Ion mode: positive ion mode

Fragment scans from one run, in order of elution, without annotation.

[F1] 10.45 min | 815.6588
(438.2840, 48)
(487.3260, 48)
(620.3773, 40)
(634.3535, 45)
(700.9731, 50)
(746.1798, 57)
(760.1837, 98)
(771.7714, 46)
(781.5338, 43)
(784.5353, 42)
(796.3047, 59)
(800.0092, 46)
(800.7936, 42)
(811.5581, 77)
(812.0883, 68)
(812.5510, 48)
(812.8790, 51)
(813.3420, 40)
(813.4990, 42)
(813.6313, 152)
(814.0574, 40)
(815.6570, 999)

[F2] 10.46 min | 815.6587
(209.0841, 21)
(223.0931, 20)
(244.1671, 20)
(261.1352, 32)
(367.2061, 24)
(440.0764, 22)
(455.1384, 21)
(563.4438, 21)
(645.0663, 33)
(660.3125, 20)
(751.2576, 26)
(753.2014, 23)
(759.8433, 20)
(760.8499, 23)
(767.7617, 27)
(781.3665, 19)
(801.3006, 22)
(811.3039, 28)
(813.5767, 27)
(813.6411, 75)
(813.6872, 41)
(815.6590, 999)

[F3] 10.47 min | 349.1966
(132.9879, 565)
(228.7400, 434)
(236.9436, 630)
(249.1501, 565)
(265.1391, 543)
(304.9169, 456)
(305.0356, 347)
(305.1420, 500)
(309.0742, 478)
(329.1219, 412)
(331.0538, 434)
(333.0412, 500)
(333.1984, 673)
(333.3067, 391)
(347.1516, 369)
(347.1859, 912)
(347.2170, 999)

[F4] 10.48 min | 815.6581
(157.1257, 19)
(167.0266, 19)
(395.0238, 15)
(409.2522, 17)
(445.2784, 16)
(447.3004, 15)
(482.9703, 14)
(523.0632, 14)
(558.0767, 15)
(560.8980, 17)
(705.9756, 16)
(729.5409, 16)
(737.8674, 15)
(760.1785, 15)
(760.8622, 15)
(769.3475, 15)
(801.1553, 15)
(804.9504, 21)
(812.5544, 22)
(813.0789, 15)
(813.6382, 26)
(815.6573, 999)

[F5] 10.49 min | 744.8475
(160.9085, 113)
(162.0224, 153)
(186.1241, 161)
(233.1713, 131)
(244.1687, 153)
(248.1600, 144)
(286.8615, 127)
(298.9549, 118)
(304.1346, 179)
(325.2200, 192)
(394.0186, 118)
(400.2581, 148)
(438.2961, 131)
(496.8572, 148)
(551.3316, 122)
(620.3911, 118)
(679.4470, 122)
(702.3147, 140)
(720.8641, 131)
(742.9408, 144)
(743.0055, 183)
(744.8430, 999)

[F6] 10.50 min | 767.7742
(179.0751, 127)
(203.0685, 127)
(252.9650, 107)
(267.1786, 115)
(305.8671, 115)
(308.7885, 143)
(347.9862, 131)
(369.1890, 96)
(422.9326, 111)
(496.3254, 119)
(571.7180, 151)
(627.5242, 187)
(686.2689, 104)
(737.4915, 159)
(742.5164, 151)
(745.5101, 187)
(748.0234, 127)
(758.4948, 131)
(763.8557, 96)
(764.5167, 127)
(765.4800, 127)
(767.7745, 999)

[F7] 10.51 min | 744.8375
(81.0294, 62)
(108.0833, 66)
(156.9449, 62)
(163.0218, 62)
(228.0956, 71)
(261.1387, 66)
(281.1910, 76)
(325.2202, 88)
(331.2246, 76)
(380.2180, 64)
(409.7811, 64)
(416.2592, 90)
(471.7225, 62)
(492.6533, 74)
(532.3616, 88)
(693.0261, 64)
(705.4701, 71)
(708.4844, 78)
(742.5111, 78)
(742.8299, 74)
(742.9815, 109)
(744.8458, 999)
